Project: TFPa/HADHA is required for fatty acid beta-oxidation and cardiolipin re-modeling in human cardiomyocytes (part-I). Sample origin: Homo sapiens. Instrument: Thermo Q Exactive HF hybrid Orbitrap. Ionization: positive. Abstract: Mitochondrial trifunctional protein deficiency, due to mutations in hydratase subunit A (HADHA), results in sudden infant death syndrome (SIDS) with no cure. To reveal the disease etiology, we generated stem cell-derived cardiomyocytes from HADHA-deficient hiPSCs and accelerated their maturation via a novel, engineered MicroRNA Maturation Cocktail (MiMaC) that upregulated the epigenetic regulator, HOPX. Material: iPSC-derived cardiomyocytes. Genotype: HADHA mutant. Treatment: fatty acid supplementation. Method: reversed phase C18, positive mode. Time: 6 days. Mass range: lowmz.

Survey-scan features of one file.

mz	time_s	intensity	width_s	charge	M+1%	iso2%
211.1935	631	7.8e5	19	-	-	-
750.5584	631	2.0e5	4	-	-	-
213.1607	631	4.2e5	3	-	-	-
213.1909	631	3.0e5	12	-	-	-
436.3421	631	2.7e5	17	-	-	-
353.2518	631	2.6e5	10	-	-	-
842.7284	632	1.9e5	4	-	-	-
862.7859	632	1.1e6	6	1	56	-
214.1016	632	9.3e5	10	-	-	-
325.2205	632	3.2e5	9	-	-	-
279.1735	632	2.7e5	7	-	-	-
867.7414	632	2.4e5	6	-	-	-
579.2930	632	1.9e5	4	-	-	-
893.7570	632	1.8e5	2	1	36	-
217.9667	632	1.7e5	10	-	-	-
664.4565	632	1.6e5	3	-	-	-
213.2291	633	2.0e5	7	-	-	-
864.7920	633	2.2e5	7	-	-	-
663.4534	633	2.1e5	5	-	-	-
1022.9103	634	7.2e5	9	1	78	-
1036.9259	634	5.9e5	3	1	70	-
213.1581	634	5.3e5	3	-	-	-
956.8591	634	4.1e5	6	-	-	-
945.8664	634	3.9e5	5	1	45	-
959.8818	634	3.0e5	5	-	-	-
1008.8949	634	2.4e5	2	-	-	-
419.3154	634	2.3e5	2	-	-	-
868.7443	634	2.2e5	5	-	-	-
225.1963	634	2.1e5	5	-	-	-
231.7002	634	2.1e5	11	-	-	-
968.8611	634	2.0e5	2	-	-	-
888.8009	634	5.5e5	7	1	71	31
196.1446	634	1.6e5	4	-	-	-
881.7473	635	4.0e5	5	-	-	-
710.7025	635	3.4e5	4	1	25	-
922.7343	635	2.7e5	6	-	-	-
942.8454	635	2.2e5	3	-	-	-
877.7956	635	4.2e5	4	-	-	-
895.7149	635	2.2e5	4	1	34	-
1011.9147	636	6.4e5	13	-	-	-
986.9015	636	2.2e5	4	-	-	-
279.1411	637	4.2e5	163	-	-	-
968.8605	637	2.2e5	2	-	-	-
371.3155	637	1.8e5	5	-	-	-
338.3416	637	2.4e5	10	-	-	-
303.1469	637	1.8e5	2	-	-	-
339.2361	637	1.6e5	5	-	-	-
579.2929	638	1.9e5	3	-	-	-
206.8940	638	1.5e5	2	-	-	-
983.8032	639	7.9e5	4	1	84	28
317.1149	639	3.9e5	15	-	-	-
989.7302	639	2.3e5	6	-	-	-
226.2165	639	1.9e5	6	-	-	-
947.7454	639	4.5e5	11	1	62	-
996.8952	639	1.7e6	11	1	66	25
265.1436	639	3.8e5	108	-	-	-
982.8777	639	3.5e5	12	1	62	-
973.7604	639	2.7e5	10	-	-	-
913.7609	639	2.4e5	3	1	83	-
210.0842	639	2.2e5	9	-	-	-
1010.9110	640	9.4e5	12	-	-	-
908.8070	640	4.4e5	3	-	-	-
882.7939	640	3.6e5	3	-	-	-
1012.9175	640	3.0e5	10	-	-	-
480.3955	640	2.8e5	5	-	-	-
887.7448	640	2.4e5	3	-	-	-
198.1766	640	2.2e5	4	-	-	-
990.7336	640	1.6e5	7	1	81	-
829.7255	640	1.9e6	3	1	60	19
909.8103	640	4.1e5	4	1	38	-
130.1647	640	3.7e5	16	-	-	-
883.7958	640	3.6e5	3	1	51	-
750.5579	640	2.6e5	3	-	-	-
914.8172	641	9.2e5	5	-	-	-
195.1574	641	3.0e5	18	-	-	-
858.7494	641	2.9e5	5	-	-	-
872.7183	641	2.7e5	3	-	-	-
881.8323	641	1.8e5	2	-	-	-
214.9549	641	1.6e5	7	-	-	-
214.1008	641	9.9e5	4	-	-	-
214.0705	641	2.9e5	10	-	-	-
913.6993	641	2.4e5	3	1	48	-
217.9687	641	1.8e5	5	-	-	-
214.1014	642	1.1e6	3	-	-	-
210.3130	642	2.0e5	4	-	-	-
551.5029	642	1.1e6	5	-	-	-
871.7157	642	6.5e5	4	-	-	-
915.8202	642	6.0e5	4	1	47	-
480.3951	642	2.8e5	2	-	-	-
206.1943	642	1.7e5	3	-	-	-
1004.8623	642	1.7e6	5	1	69	26
212.6925	642	1.7e6	4	-	-	-
212.9433	642	9.0e5	5	-	-	-
940.8313	642	8.7e5	4	1	61	-
907.8497	642	8.5e5	3	-	-	-
908.8585	642	8.3e5	5	1	77	-
892.8290	642	5.9e5	2	1	54	-
212.9497	642	5.3e5	4	-	-	-
195.1227	642	4.3e5	9	-	-	-
206.1891	642	2.4e5	4	-	-	-
891.8137	643	4.0e5	4	-	-	-
897.7304	643	8.1e5	6	-	-	-
669.6378	643	3.1e5	3	-	-	-
212.6990	644	1.1e6	5	2	16	-
918.8472	644	7.2e5	6	1	49	-
552.5070	644	4.6e5	3	-	-	-
577.5179	644	1.9e6	5	1	44	-
219.4470	644	1.6e6	5	-	-	-
932.8622	644	1.6e6	6	1	71	-
219.2031	644	1.6e6	5	2	18	-
603.5347	644	1.1e6	5	1	42	-
219.4538	644	1.0e6	5	-	-	-
936.8842	644	6.7e5	5	-	-	-
917.8280	644	5.9e5	6	-	-	-
943.8439	644	3.9e5	5	-	-	-
884.7645	644	3.9e5	4	-	-	-
158.0230	645	2.3e5	4	-	-	-
883.7605	645	1.7e6	7	-	-	-
668.6344	645	6.1e5	4	-	-	-
225.6999	646	1.4e6	6	2	15	-
225.9507	646	9.6e5	5	-	-	-
225.7071	646	8.2e5	5	-	-	-
903.7152	646	6.2e5	4	-	-	-
225.9578	646	5.7e5	5	-	-	-
898.7317	646	5.5e5	5	-	-	-
1030.8786	646	4.1e5	4	1	31	-
939.7149	646	3.9e5	7	1	35	-
958.8783	647	7.8e5	6	1	67	-
944.8607	647	3.6e5	4	1	60	-
130.1635	647	3.3e5	7	-	-	-
724.7186	647	3.0e5	4	-	-	-
975.7602	647	2.4e5	2	-	-	-
923.7452	648	7.2e5	6	1	45	32
910.8251	648	7.0e5	4	1	69	-
884.8068	648	6.4e5	4	1	68	-
965.7313	648	3.9e5	4	1	71	-
858.7915	648	3.6e5	5	1	47	-
151.0275	649	2.9e5	5	-	-	-
194.1175	649	1.9e5	4	-	-	-
186.0537	649	1.6e5	10	-	-	-
198.1767	649	2.4e5	2	-	-	-
210.0842	650	3.3e5	2	-	-	-
832.7757	650	2.7e5	3	-	-	-
192.0735	650	2.3e5	8	-	-	-
129.1022	650	6.8e5	62	-	-	-
983.8035	650	3.1e5	6	1	63	-
195.1574	650	2.8e5	29	-	-	-
532.4395	650	2.6e5	17	-	-	-
146.0634	650	1.7e5	8	-	-	-
950.7657	651	4.5e5	5	-	-	-
720.6662	651	3.4e5	3	1	44	-
480.3956	651	2.4e5	4	-	-	-
993.8662	651	1.8e5	2	-	-	-
214.1011	652	9.2e5	8	-	-	-
214.9520	652	1.7e5	4	-	-	-
132.1657	652	1.7e5	6	-	-	-
217.9680	652	1.6e5	7	-	-	-
998.9110	653	1.9e6	7	1	78	26
957.8591	653	1.5e6	5	-	-	-
1012.9264	653	1.1e6	7	1	79	27
984.8946	653	5.0e5	5	1	68	-
809.7789	653	3.2e5	5	-	-	-
232.2039	653	3.1e5	5	-	-	-
970.8757	653	2.8e5	4	1	29	-
304.2116	653	2.7e5	3	-	-	-
936.7970	653	2.7e5	5	-	-	-
1040.9486	653	2.6e5	5	-	-	-
991.7465	653	2.0e5	7	-	-	-
371.3156	653	1.9e5	5	-	-	-
232.4550	653	1.8e5	5	-	-	-
232.2110	653	1.7e5	5	-	-	-
996.8930	653	1.6e5	7	1	45	-
142.0040	654	3.4e5	4	-	-	-
210.3144	654	1.6e5	5	-	-	-
200.1920	654	1.6e5	2	-	-	-
1018.7661	654	1.6e5	6	-	-	-
874.7881	654	1.7e6	4	1	57	-
1024.9267	654	1.2e6	6	1	69	37
939.9106	654	7.5e5	4	-	-	-
808.7754	654	5.5e5	6	-	-	-
949.7617	654	5.3e5	7	-	-	-
868.8269	654	3.7e5	4	-	-	-
1010.9099	654	3.4e5	5	1	51	-
194.1175	654	2.4e5	9	-	-	-
238.7078	654	1.9e5	4	-	-	-
750.5581	654	1.9e5	7	-	-	-
890.8164	655	1.1e6	6	1	64	-
838.7856	655	4.8e5	4	1	50	-
214.0705	655	2.7e5	11	-	-	-
226.2169	655	2.3e5	2	-	-	-
992.7500	655	1.8e5	7	1	42	-
904.8704	655	1.7e5	5	1	70	-
864.8011	655	1.1e6	5	1	65	18
834.7911	655	1.1e6	6	1	64	23
860.8063	655	8.2e5	5	1	66	24
1038.9426	655	8.0e5	6	1	85	-
940.9144	655	5.1e5	5	1	37	-
953.9261	655	4.1e5	6	-	-	-
975.7781	655	3.7e5	6	1	68	-
840.7496	655	2.9e5	4	-	-	-
1050.9405	656	2.8e5	3	1	52	-
895.7724	656	2.7e5	5	1	69	-
152.0473	656	2.2e5	5	-	-	-
865.7611	656	2.8e5	5	1	73	-
985.8193	657	7.6e5	10	1	70	-
916.8321	657	5.1e5	4	1	65	-
839.7462	657	4.6e5	4	-	-	-
870.7602	657	2.3e5	3	-	-	-
166.0976	657	2.1e5	10	-	-	-
1064.9578	657	1.6e5	4	1	88	-
227.2063	658	2.3e5	3	-	-	-
301.1946	658	2.6e5	11	-	-	-
213.2305	658	2.5e5	4	-	-	-
239.2247	658	2.2e5	6	-	-	-
130.1534	658	2.1e5	5	-	-	-
323.1965	659	6.7e5	14	-	-	-
214.9540	659	2.5e5	3	-	-	-
214.1474	659	2.3e5	16	-	-	-
210.3126	659	1.7e5	9	-	-	-
315.2104	659	1.6e5	3	-	-	-
214.1122	659	1.6e5	11	-	-	-
124.0870	659	3.6e5	48	-	-	-
973.8988	659	3.1e5	5	-	-	-
214.0306	659	1.7e5	5	-	-	-
910.8226	659	3.0e5	5	1	71	-
369.3518	659	2.4e5	5	-	-	-
277.9104	659	2.1e5	3	-	-	-
915.7771	659	2.0e5	4	1	72	-
214.0739	660	5.2e5	13	-	-	-
279.1450	660	4.0e5	18	-	-	-
217.9700	660	1.7e5	6	-	-	-
325.2205	660	2.4e5	11	-	-	-
303.1471	660	2.0e5	5	-	-	-
450.3580	660	1.7e5	8	-	-	-
142.9964	660	1.7e5	11	-	-	-
1014.9326	660	1.6e5	4	-	-	-
436.3419	661	2.8e5	10	-	-	-
738.7336	661	2.7e5	5	-	-	-
435.3219	661	2.4e5	12	-	-	-
371.2405	661	1.6e5	5	-	-	-
130.1641	661	3.7e5	18	-	-	-
166.0976	661	2.0e5	4	-	-	-
237.0769	661	1.6e5	7	-	-	-
464.3734	662	3.7e5	18	1	31	-
353.2519	662	2.8e5	8	-	-	-
279.1736	662	2.5e5	7	-	-	-
149.0304	662	2.3e5	3	-	-	-
419.3156	662	2.2e5	11	-	-	-
1006.8800	662	1.4e6	6	1	69	29
1011.8351	662	5.2e5	5	1	86	35
579.2928	662	2.4e5	5	1	30	-
987.8265	662	2.3e5	2	-	-	-
218.9198	662	2.1e5	5	-	-	-
216.9227	663	5.0e5	11	-	-	-
317.1149	663	4.4e5	11	-	-	-
213.1910	663	2.7e5	9	-	-	-
206.8940	663	2.1e5	4	-	-	-
196.1592	663	1.8e5	12	-	-	-
256.8207	663	1.6e5	4	-	-	-
135.0838	663	6.7e5	64	1	8	-
149.0171	663	2.6e5	12	-	-	-
338.3417	663	1.9e5	6	-	-	-
226.9513	663	4.5e5	16	-	-	-
214.1053	664	4.4e5	43	-	-	-
857.7573	665	1.9e6	4	1	59	21
130.1613	665	6.7e5	20	-	-	-
942.8483	665	6.6e5	4	1	82	39
912.8376	665	6.2e5	5	1	72	-
1032.8953	665	4.6e5	5	-	-	-
968.8643	665	2.3e5	3	1	83	-
213.2331	665	1.8e5	3	-	-	-
938.9016	665	1.7e5	3	-	-	-
132.1383	665	1.0e6	215	-	-	-
968.7490	665	2.9e5	3	-	-	-
886.7804	665	2.1e5	6	-	-	-
909.8625	665	1.8e5	3	-	-	-
214.1016	666	9.9e5	15	-	-	-
214.0740	666	5.5e5	11	-	-	-
217.9694	666	2.0e5	5	-	-	-
922.8789	666	1.9e6	4	1	69	17
886.8221	666	6.4e5	3	-	-	-
219.7071	666	5.6e5	5	-	-	-
961.8979	666	5.5e5	5	-	-	-
219.9510	666	5.4e5	5	-	-	-
605.5503	666	4.9e5	4	1	46	-
577.5190	666	4.1e5	5	1	58	-
580.5380	666	3.7e5	3	-	-	-
1033.8977	666	3.6e5	3	-	-	-
219.9578	666	3.5e5	4	-	-	-
926.7655	666	3.2e5	8	-	-	-
213.1968	666	2.3e5	4	-	-	-
213.2023	666	1.6e5	4	-	-	-
1000.9271	667	1.3e6	7	1	60	25
226.2039	667	9.2e5	5	-	-	-
219.7003	667	9.0e5	5	2	14	-
934.8778	667	8.5e5	6	1	59	-
936.8906	667	7.1e5	6	1	68	-
226.4548	667	5.6e5	4	-	-	-
226.2111	667	5.5e5	5	-	-	-
899.7461	667	5.2e5	6	1	65	-
920.8630	667	4.9e5	4	-	-	-
579.5349	667	4.9e5	3	-	-	-
946.8778	667	4.3e5	5	1	78	-
941.7310	667	3.3e5	3	1	69	-
226.4618	667	3.3e5	4	-	-	-
232.7080	667	2.3e5	5	-	-	-
860.8067	669	9.0e5	5	1	61	-
960.8945	669	8.1e5	6	-	-	-
925.7623	669	5.8e5	6	-	-	-
835.7946	669	5.7e5	4	-	-	-
1014.9432	669	5.7e5	8	1	94	-
887.8254	669	4.0e5	7	-	-	-
967.7461	669	3.0e5	3	-	-	-
969.7474	669	2.1e5	6	-	-	-
921.8676	669	2.0e5	5	-	-	-
226.7059	669	1.9e5	4	-	-	-
551.5037	669	1.8e5	6	-	-	-
214.1013	669	8.9e5	10	-	-	-
214.9544	669	2.6e5	4	-	-	-
603.5352	669	1.7e5	6	-	-	-
834.7917	670	8.9e5	4	-	-	-
986.9068	670	1.9e5	10	-	-	-
213.2301	670	2.2e5	3	-	-	-
808.7754	670	2.1e5	4	-	-	-
937.8096	671	5.1e5	4	1	15	-
865.7616	671	3.1e5	4	1	70	-
753.7525	671	2.1e5	4	-	-	-
951.7773	671	2.0e5	4	-	-	-
149.0297	671	2.9e5	9	-	-	-
938.8561	671	2.8e5	3	1	58	-
839.7458	671	2.5e5	3	1	86	-
891.7772	671	2.3e5	4	-	-	-
186.0544	671	1.8e5	11	-	-	-
279.1359	671	1.6e5	6	-	-	-
917.7932	671	1.6e5	3	-	-	-
224.2008	672	2.2e5	6	-	-	-
217.9694	672	2.0e5	5	-	-	-
210.3126	672	2.0e5	3	-	-	-
419.3155	672	2.3e5	4	-	-	-
369.3522	673	1.4e6	4	1	29	-
352.2483	673	1.4e6	26	-	-	-
936.8066	673	1.3e6	13	-	-	-
727.6365	673	1.2e6	3	1	57	16
338.2326	673	7.1e5	26	-	-	-
493.4080	673	5.1e5	22	-	-	-
279.1411	673	4.9e5	48	-	-	-
752.7488	673	3.9e5	5	-	-	-
1052.9570	673	3.0e5	6	1	75	-
190.0499	673	1.7e5	2	-	-	-
256.8205	673	1.7e5	3	-	-	-
243.0194	673	1.6e5	7	-	-	-
479.3925	673	1.6e6	55	-	-	-
987.8352	673	1.1e6	5	-	-	-
149.0162	673	3.0e5	11	-	-	-
663.4538	673	2.4e5	7	1	24	-
130.1661	673	2.3e5	8	-	-	-
214.1487	674	4.0e5	2	-	-	-
210.0584	674	2.5e5	2	-	-	-
908.8921	674	2.1e5	5	-	-	-
1066.9718	674	1.7e5	4	1	94	-
138.1277	674	1.6e5	4	-	-	-
988.8387	675	6.2e5	7	1	40	-
577.5190	675	2.5e5	4	-	-	-
894.8844	675	1.8e5	2	-	-	-
810.7908	675	1.9e6	5	1	55	18
867.7778	675	1.6e6	6	1	56	-
563.5398	675	1.4e6	5	1	46	10
537.5241	675	1.2e6	5	1	44	5
815.7466	675	7.6e5	6	1	65	-
589.5556	675	4.0e5	6	1	52	-
946.9155	675	2.8e5	5	-	-	-
819.7802	675	2.7e5	5	1	66	-
921.9037	675	2.5e5	5	-	-	-
793.7642	675	2.2e5	4	-	-	-
1012.9246	675	1.8e5	4	1	39	-
158.0305	675	1.6e5	4	-	-	-
749.7007	675	1.6e5	3	-	-	-
1026.9425	676	6.8e5	7	1	77	-
906.8850	676	6.4e5	6	-	-	-
977.7930	676	2.3e5	6	1	67	-
551.5033	676	1.6e5	3	-	-	-
1040.9569	676	3.8e5	7	1	72	18
880.8697	676	3.2e5	4	1	65	-
214.9541	676	2.3e5	5	-	-	-
213.2304	676	2.0e5	11	-	-	-
132.1657	676	1.7e5	3	-	-	-
920.9009	676	3.4e5	7	-	-	-
889.8388	677	4.1e5	6	1	41	-
866.8165	677	2.1e5	4	1	45	-
1008.8952	677	8.2e5	6	1	61	35
907.8886	677	5.7e5	6	-	-	-
932.9013	677	4.0e5	6	1	69	-
748.6959	677	2.5e5	3	-	-	-
964.8277	677	1.8e5	5	-	-	-
1028.9481	677	1.8e5	7	-	-	-
817.7520	677	1.6e5	4	-	-	-
912.8381	678	5.9e5	4	1	74	-
918.8475	678	2.9e5	4	1	61	20
869.7839	678	2.9e5	6	-	-	-
142.0039	678	2.4e5	6	-	-	-
